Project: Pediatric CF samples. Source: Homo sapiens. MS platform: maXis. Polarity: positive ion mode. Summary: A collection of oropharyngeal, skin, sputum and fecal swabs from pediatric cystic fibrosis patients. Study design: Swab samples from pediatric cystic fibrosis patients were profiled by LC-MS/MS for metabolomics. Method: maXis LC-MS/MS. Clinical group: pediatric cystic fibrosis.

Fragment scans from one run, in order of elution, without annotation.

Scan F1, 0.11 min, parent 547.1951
mz	Rel. Int.
233.0764	10
234.0777	5
337.1028	100
338.1042	26

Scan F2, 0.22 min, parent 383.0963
mz	Rel. Int.
105.0299	56
149.0565	100
150.0591	5
173.0221	4
181.0323	8
189.0385	7
199.0421	30
200.0431	7
201.0424	8
207.0487	12
225.0569	10
297.2273	5
333.2496	9
355.1009	5

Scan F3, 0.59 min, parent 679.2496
mz	Rel. Int.
337.1022	45
338.1082	8
365.1337	100
366.1382	26

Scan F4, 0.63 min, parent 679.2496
mz	Rel. Int.
243.0958	2
337.1028	52
338.1068	10
365.1341	100
366.1385	21
367.1386	4

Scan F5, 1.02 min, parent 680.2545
mz	Rel. Int.
337.1031	45
338.1108	6
339.1112	3
365.1340	100
366.1380	27
367.1375	3

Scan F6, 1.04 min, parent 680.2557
mz	Rel. Int.
243.0994	2
337.1033	46
338.1072	13
365.1342	100
366.1397	20
367.1397	2

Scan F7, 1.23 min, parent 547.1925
mz	Rel. Int.
149.0653	3
163.0281	3
233.0763	18
278.8452	2
284.8787	3
300.8469	3
313.9466	2
337.1032	100
337.2119	4
338.1077	24
339.1068	4
390.0710	3
411.0431	3
415.1723	2
438.9067	3
479.0506	2
485.1411	2
487.2006	2

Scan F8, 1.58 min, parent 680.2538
mz	Rel. Int.
337.1029	56
338.1056	8
365.1340	100
366.1393	27
367.1389	5

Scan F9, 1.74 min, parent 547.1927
mz	Rel. Int.
197.0098	4
233.0734	14
234.0773	2
248.0230	3
251.0525	2
261.1031	2
285.0646	3
308.9211	3
313.0404	3
337.1033	100
337.2580	3
338.1057	23
354.4006	2
370.9987	2
399.0634	2
405.1715	2
540.9218	2

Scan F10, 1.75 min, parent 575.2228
mz	Rel. Int.
183.0961	7
215.0205	7
222.0478	9
233.0762	19
234.0719	8
238.9272	7
261.1064	23
262.1195	15
276.8948	7
337.1001	71
338.1042	23
361.1704	9
364.0923	7
365.0406	8
365.1341	100
366.1335	18
377.0756	8
393.0603	7
408.0576	8
472.2390	7
479.1250	10
496.9196	8

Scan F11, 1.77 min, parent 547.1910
mz	Rel. Int.
178.9989	3
181.0627	2
216.8022	2
233.0755	18
234.0831	5
235.9268	3
261.0898	3
337.0569	4
337.1031	100
338.1035	20
339.1096	3
348.8733	3
356.0451	4
367.1804	2
389.0468	2
426.9911	3
454.9438	2

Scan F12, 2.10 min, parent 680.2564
mz	Rel. Int.
243.1080	2
337.1017	56
338.1086	13
365.1342	100
366.1367	30
367.1353	4

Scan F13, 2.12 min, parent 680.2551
mz	Rel. Int.
243.0969	3
337.1020	61
338.1075	7
365.1336	100
366.1373	23
367.1451	5

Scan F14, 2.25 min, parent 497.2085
mz	Rel. Int.
160.9887	8
178.9938	7
183.0941	6
185.0730	7
200.9681	6
229.0349	6
242.0649	6
260.1127	8
304.9902	6
312.0381	8
331.2133	6
337.1032	100
338.1056	33
356.0257	7
365.1360	10
380.9492	6
436.7518	5
442.9558	5
452.9465	5
464.8619	5

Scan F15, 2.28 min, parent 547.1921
mz	Rel. Int.
184.9111	3
233.0770	17
235.0805	4
235.1295	3
262.8149	4
283.0299	3
337.0235	3
337.1026	100
338.1041	12
339.0802	3
371.0683	3
407.8591	3
415.0087	4
425.0687	3
445.7684	3
487.9304	3
503.1494	3
516.8422	3

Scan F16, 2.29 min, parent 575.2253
mz	Rel. Int.
216.0464	6
221.0313	9
261.1029	19
262.1147	7
265.0287	7
337.1021	100
338.1082	18
365.1322	73
366.1399	29
367.1246	10
372.9319	8
378.9907	8
379.1178	11
384.8972	6
412.9273	7
417.0951	7
418.8540	6
434.0776	12
434.8504	8
478.0626	7
552.7874	5

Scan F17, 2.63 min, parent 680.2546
mz	Rel. Int.
337.1019	49
338.1055	10
365.1336	100
366.1369	23
367.1380	3

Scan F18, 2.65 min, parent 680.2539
mz	Rel. Int.
337.1016	47
338.1075	10
365.1347	100
366.1378	25
367.1346	5

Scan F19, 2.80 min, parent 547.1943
mz	Rel. Int.
128.1047	2
219.0552	2
221.0704	2
233.0733	22
259.0531	2
337.1038	100
338.1061	23
339.1078	4
435.1062	3
521.2529	2

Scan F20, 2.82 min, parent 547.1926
mz	Rel. Int.
149.0557	3
218.0970	2
233.0742	14
234.0750	3
244.0679	3
303.0106	3
309.0484	2
313.0385	2
334.0911	3
337.0563	2
337.1036	100
337.2466	2
338.1053	22
339.1058	5
451.4820	2
507.0913	2
513.1433	2

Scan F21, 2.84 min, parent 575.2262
mz	Rel. Int.
164.9124	5
205.0471	5
207.1026	5
233.0758	10
250.9795	7
259.0617	5
261.1083	31
262.1165	6
285.9611	4
295.0035	4
336.0421	4
337.1005	45
338.1052	23
341.1566	5
355.0417	4
365.1349	100
366.1398	25
374.2155	6
407.0837	4
451.1473	5
457.0723	5
478.0878	4

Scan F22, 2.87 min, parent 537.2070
mz	Rel. Int.
203.0607	6
223.0901	14
225.1114	8
227.0849	6
233.0750	8
234.9683	6
239.0684	6
261.0947	6
270.0558	5
273.0623	8
275.0900	5
283.2890	7
285.0623	8
286.9762	7
324.1305	6
327.0606	7
337.1004	100
338.1023	40
365.1357	14
468.1702	6
474.0969	6
489.1691	5

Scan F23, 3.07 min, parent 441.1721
mz	Rel. Int.
131.0478	6
134.9759	7
149.0554	7
183.0614	6
185.0381	13
197.0065	6
199.0646	7
201.0412	6
202.0382	7
215.1293	9
223.0812	8
243.0919	6
245.0632	6
251.0743	10
258.1233	9
283.0687	7
346.9998	10
389.1784	10
394.9121	7
438.2436	15
439.2328	9
441.1733	100

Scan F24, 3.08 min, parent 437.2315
mz	Rel. Int.
105.0273	5
105.0703	5
133.0596	10
135.0692	5
137.0574	24
163.0723	11
165.0880	15
179.0704	6
215.0180	6
225.0654	4
235.0797	6
239.1247	7
251.1169	6
257.1331	5
290.0577	5
303.0848	4
305.0833	4
334.9791	5
338.2067	5
361.2796	7
395.1669	5
437.2367	100

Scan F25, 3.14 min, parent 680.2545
mz	Rel. Int.
337.1034	44
338.1056	9
339.1071	2
365.1338	100
366.1385	17

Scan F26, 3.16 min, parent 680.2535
mz	Rel. Int.
337.1025	44
338.1079	7
365.1340	100
366.1389	22
367.1395	3

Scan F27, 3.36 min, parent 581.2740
mz	Rel. Int.
87.0366	7
187.0748	13
249.0186	6
249.1230	7
265.1046	15
265.1436	26
266.1062	9
267.1231	10
267.1544	100
268.1530	15
271.0945	6
285.0636	8
326.0527	8
336.1339	8
337.1028	99
338.1057	15
365.1320	9
398.0306	6
399.0635	5
407.4203	7
493.0145	8
554.1705	6

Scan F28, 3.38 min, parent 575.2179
mz	Rel. Int.
149.0549	6
150.0620	7
162.9690	6
163.0962	7
169.0466	7
203.0873	6
207.0987	9
234.0685	6
249.1107	10
261.1077	31
262.1102	10
268.9122	9
309.0213	7
337.1020	91
338.1027	12
339.1246	9
352.9855	9
365.1331	100
366.1346	43
367.9903	6
387.1853	6
575.2096	46

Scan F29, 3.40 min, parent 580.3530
mz	Rel. Int.
87.0398	6
207.0964	12
231.0971	11
235.0927	7
239.1273	5
246.0363	6
249.1116	5
265.1037	19
265.1349	17
266.1495	5
267.1202	20
267.1534	61
268.1613	14
305.0438	9
336.0842	8
336.1482	6
337.1040	100
337.1602	8
338.1022	20
342.0481	7
365.1379	12
533.2178	5

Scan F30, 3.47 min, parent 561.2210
mz	Rel. Int.
95.0420	7
133.0824	16
133.1263	7
177.1079	16
181.0470	20
195.0312	9
203.0264	7
213.0393	27
231.0525	27
232.0533	7
247.0262	8
249.0635	100
249.1096	23
255.0620	7
267.1552	9
290.1005	7
337.1009	49
341.0946	7
387.1279	85
394.4803	7
405.1183	8
527.1449	8

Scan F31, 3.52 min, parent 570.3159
mz	Rel. Int.
159.1204	4
177.0581	3
181.0456	5
189.0855	3
201.1222	3
219.0965	4
221.1127	3
227.1076	3
233.0686	3
237.1415	3
249.1101	54
250.1119	6
255.0145	3
280.1134	3
311.1447	3
337.1021	9
355.0843	3
366.1344	4
418.1120	3
473.4677	3
523.2675	5
570.3160	100

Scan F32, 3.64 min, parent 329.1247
mz	Rel. Int.
105.0290	100
128.0598	6
139.0025	6
141.0208	7
149.0579	80
151.0288	6
159.0554	8
163.0711	6
165.0542	7
167.0221	8
171.0324	8
182.0578	8
185.0485	8
191.0569	7
203.0606	14
210.0704	8
215.0568	10
223.0878	7
227.0228	8
235.0407	6
241.0695	6
249.0923	6

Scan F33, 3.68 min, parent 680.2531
mz	Rel. Int.
337.1024	42
338.1060	6
365.1337	100
366.1364	23
367.1399	3

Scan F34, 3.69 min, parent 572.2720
mz	Rel. Int.
135.0777	9
152.0391	7
161.0560	9
163.0713	20
163.1699	7
167.0667	100
169.0744	8
177.0864	18
181.0828	15
193.0848	31
219.1002	8
225.1542	7
233.0825	8
249.1115	10
259.0893	7
261.1073	15
309.1636	7
337.0993	21
355.1509	24
356.1530	8
365.1332	78
387.1783	10

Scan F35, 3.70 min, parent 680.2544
mz	Rel. Int.
337.1028	49
338.1069	11
339.1084	3
365.1337	100
366.1364	20
367.1413	3

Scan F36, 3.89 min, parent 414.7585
mz	Rel. Int.
95.0452	2
133.0842	4
163.1098	2
211.0718	2
225.1482	2
227.0549	15
229.0942	4
233.0836	3
245.0669	44
246.0704	5
247.0988	3
263.0775	100
264.0827	10
265.0844	4
281.0853	10
282.0927	2
317.0653	2
413.1906	2
413.2365	3

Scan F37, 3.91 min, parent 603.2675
mz	Rel. Int.
227.0560	12
245.0668	30
246.0704	3
263.0776	71
264.0823	6
281.0885	7
415.1623	100
416.1655	19
417.1667	4
433.1725	8
434.1763	2

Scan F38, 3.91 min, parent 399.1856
mz	Rel. Int.
155.0509	3
191.0730	9
192.0704	2
193.0668	10
203.1103	4
211.0891	100
212.0925	11
213.0771	4
229.0892	79
230.0912	17
231.0892	11
247.0990	57
248.1022	15
249.0969	5
381.1745	13
382.1775	5
383.1726	2
399.1836	14

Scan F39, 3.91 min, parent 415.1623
mz	Rel. Int.
153.0183	5
171.0291	5
189.0403	8
207.0475	4
209.0456	14
210.0453	2
227.0567	47
228.0587	5
233.0731	3
245.0670	100
246.0696	9
247.0699	3
263.0783	69
264.0797	6
281.0891	4

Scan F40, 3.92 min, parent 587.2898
mz	Rel. Int.
229.0910	4
247.0994	11
248.1025	2
381.1732	12
382.1750	2
399.1844	100
400.1863	29
401.1848	17

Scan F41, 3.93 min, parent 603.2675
mz	Rel. Int.
227.0571	15
245.0671	33
246.0718	4
263.0776	83
264.0819	8
281.0884	10
415.1620	100
416.1654	20
417.1658	4
433.1728	8

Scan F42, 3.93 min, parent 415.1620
mz	Rel. Int.
153.0195	5
171.0290	4
189.0394	9
191.0358	4
207.0485	7
209.0469	12
227.0566	66
228.0578	3
229.0944	4
233.0726	3
245.0669	100
246.0722	20
247.0698	3
253.0334	2
263.0775	89
264.0836	9
281.0891	8
415.1616	2

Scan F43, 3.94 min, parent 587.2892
mz	Rel. Int.
229.0874	4
230.0930	2
245.0669	3
247.0984	14
248.1040	3
249.0983	5
263.0770	8
337.1059	4
381.1722	13
382.1748	5
383.1770	3
399.1841	100
400.1881	31
401.1823	18
402.1888	3
415.1587	11

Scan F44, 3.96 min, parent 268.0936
mz	Rel. Int.
82.9746	9
98.9726	26
100.9746	10
107.0442	100
133.0595	14
134.0242	9
134.9918	26
153.0048	13
163.0042	9
177.0032	21
180.0614	11
181.0135	11
189.0198	11
195.0151	10
199.0208	9
205.0485	9
207.0323	21
217.0154	9
225.0402	20
229.0866	10
243.0540	12
247.1002	15

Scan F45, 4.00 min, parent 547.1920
mz	Rel. Int.
181.0476	7
182.0504	2
185.0772	2
233.0750	13
337.1023	100
338.1054	20

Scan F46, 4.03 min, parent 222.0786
mz	Rel. Int.
77.0327	4
101.0151	9
105.0290	38
106.0356	14
121.0595	6
139.0006	4
146.0063	4
149.0540	8
163.0212	8
165.0196	7
165.0627	7
173.0617	5
181.0306	12
182.0302	7
183.0257	5
189.0351	4
199.0434	100
199.0853	5
200.0450	30
201.0368	20
207.0510	11
211.0637	4

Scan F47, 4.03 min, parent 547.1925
mz	Rel. Int.
181.0467	16
182.0495	3
233.0753	12
234.0785	2
337.1023	100
338.1061	18
339.1086	2

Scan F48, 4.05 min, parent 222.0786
mz	Rel. Int.
77.0355	13
91.0488	5
105.0291	66
118.0702	5
119.0329	5
121.0307	9
133.0964	5
137.0436	8
149.0545	15
150.0601	5
162.9972	7
163.0248	14
169.0531	6
171.0480	5
178.0204	5
181.0335	33
182.0288	9
183.0266	8
199.0421	100
200.0441	12
201.0382	13
215.0673	5

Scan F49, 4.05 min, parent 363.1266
mz	Rel. Int.
89.0569	17
105.0298	100
107.0454	30
121.0596	18
153.0570	15
163.0732	93
164.0769	41
165.0857	21
211.0246	15
229.0504	20
233.0688	16
239.0556	26
247.0729	15
251.0781	16
259.0966	16
265.0811	17
267.0528	21
267.0756	15
285.0663	25
293.1414	21
307.0865	17
361.1682	17

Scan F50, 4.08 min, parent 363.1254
mz	Rel. Int.
105.0299	94
109.0930	15
133.0972	14
149.0597	13
163.0723	100
164.0479	16
164.0763	31
167.0634	16
211.1387	16
217.0194	13
238.9947	16
247.0736	21
249.0394	18
251.0734	13
253.0935	15
267.0393	19
273.0967	12
285.0843	30
291.1906	22
294.0224	13
340.9726	13
361.2220	20

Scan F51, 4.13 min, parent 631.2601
mz	Rel. Int.
81.0657	8
85.0254	7
107.0829	7
134.0668	6
171.1119	6
181.0472	100
199.0548	11
235.1289	13
303.0322	7
319.1472	9
321.1644	7
325.0844	9
335.1834	6
336.9957	7
337.1116	9
338.1057	12
343.0930	13
365.1324	15
365.2087	6
380.0772	6
470.0024	6
480.5021	7

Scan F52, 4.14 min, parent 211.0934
mz	Rel. Int.
77.0417	11
79.0463	7
105.0283	100
105.0787	9
106.0327	17
107.0322	11
112.0718	9
118.9797	9
119.8911	9
123.0884	8
131.0782	5
148.9780	6
152.0308	5
164.0264	9
200.0404	7
201.0365	7
205.0114	8
207.0528	10

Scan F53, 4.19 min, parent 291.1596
mz	Rel. Int.
105.0273	4
110.9749	4
145.1011	4
152.0248	6
157.0648	6
161.0496	4
161.0941	4
175.0768	7
176.0837	5
191.0502	6
193.0901	100
194.0913	32
195.0861	14
196.8020	4
209.0660	16
215.0219	5
226.0605	4
231.1066	14
255.1401	9
256.1428	4
265.1270	4
273.1532	7

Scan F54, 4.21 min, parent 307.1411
mz	Rel. Int.
80.9951	2
155.0345	9
173.0448	16
191.0553	26
192.0591	4
209.0665	100
210.0673	5
211.0706	2
227.0779	9

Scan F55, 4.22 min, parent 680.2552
mz	Rel. Int.
337.1027	36
338.1042	10
365.1338	100
366.1375	22
367.1406	4

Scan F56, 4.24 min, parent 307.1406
mz	Rel. Int.
105.0298	4
107.0822	2
119.0800	3
121.1027	2
134.0569	2
155.0328	12
159.0657	3
165.0045	4
169.0972	2
173.0456	13
175.0489	2
191.0561	42
192.0557	2
207.0521	2
209.0665	100
210.0670	6
215.0160	3
219.0584	2
227.0814	14
235.1106	2
236.8855	2
290.1927	3

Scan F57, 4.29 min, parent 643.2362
mz	Rel. Int.
119.0448	11
149.0562	100
151.0350	21
166.0506	8
167.0672	12
181.0728	8
216.9159	9
221.0782	9
267.1491	17
274.9076	9
303.1327	8
316.1242	9
337.0978	12
338.1120	16
354.8498	7
365.1286	29
366.1387	12
388.1582	8
407.0729	11
441.1379	7
484.6659	8
643.2316	49

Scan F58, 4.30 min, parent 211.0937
mz	Rel. Int.
77.0331	13
78.0404	9
101.0181	7
105.0293	100
106.0292	6
121.0606	8
122.0717	8
130.0358	8
134.0130	5
143.0833	5
149.0554	12
151.0588	5
155.0534	4
159.0461	5
191.0553	8
199.0454	11
203.0696	4

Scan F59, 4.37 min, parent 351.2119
mz	Rel. Int.
82.0287	4
105.0641	3
114.0151	3
135.0411	4
143.0584	3
146.0456	4
165.1219	3
167.0305	3
178.9976	3
179.0143	3
190.0419	3
191.0645	3
193.0778	4
199.0389	3
201.0394	3
215.0174	3
267.0519	4
291.1529	3
331.2479	4
333.1982	14
349.1985	3
351.2135	100

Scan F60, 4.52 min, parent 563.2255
mz	Rel. Int.
139.0778	2
185.0589	2
195.0980	2
249.1056	14
249.1417	5
251.1277	4
260.9836	2
262.8777	2
298.1290	2
316.1025	3
335.1851	2
336.2005	3
337.1034	100
338.1076	19
349.1850	3
373.0740	2
390.0805	2
407.0513	2
430.0538	2
499.0528	2
525.2345	2
561.3112	3

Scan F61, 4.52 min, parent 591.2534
mz	Rel. Int.
99.0369	6
176.1090	7
233.0786	6
237.0236	7
249.1046	21
268.0795	6
275.1687	5
277.1028	8
277.1401	7
279.1190	5
279.1543	8
281.1673	9
306.1284	7
337.0985	31
338.1084	9
344.1051	6
365.1340	100
366.1389	21
391.0305	7
438.0129	5
446.9635	7
554.2463	5

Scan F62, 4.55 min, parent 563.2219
mz	Rel. Int.
127.0330	6
167.0758	7
210.0853	6
214.0921	7
217.0760	13
235.0912	7
249.1150	19
251.1178	9
257.1274	7
281.0305	6
336.1849	7
337.0579	8
337.1036	100
337.1965	7
338.1045	27
368.2140	6
387.2814	6
389.0949	6
406.1907	6
407.2014	8
469.0370	6
532.0182	7

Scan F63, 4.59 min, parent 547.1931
mz	Rel. Int.
233.0770	13
261.1113	2
337.1028	100
337.1819	2
338.1083	18
339.1095	3
365.1336	4
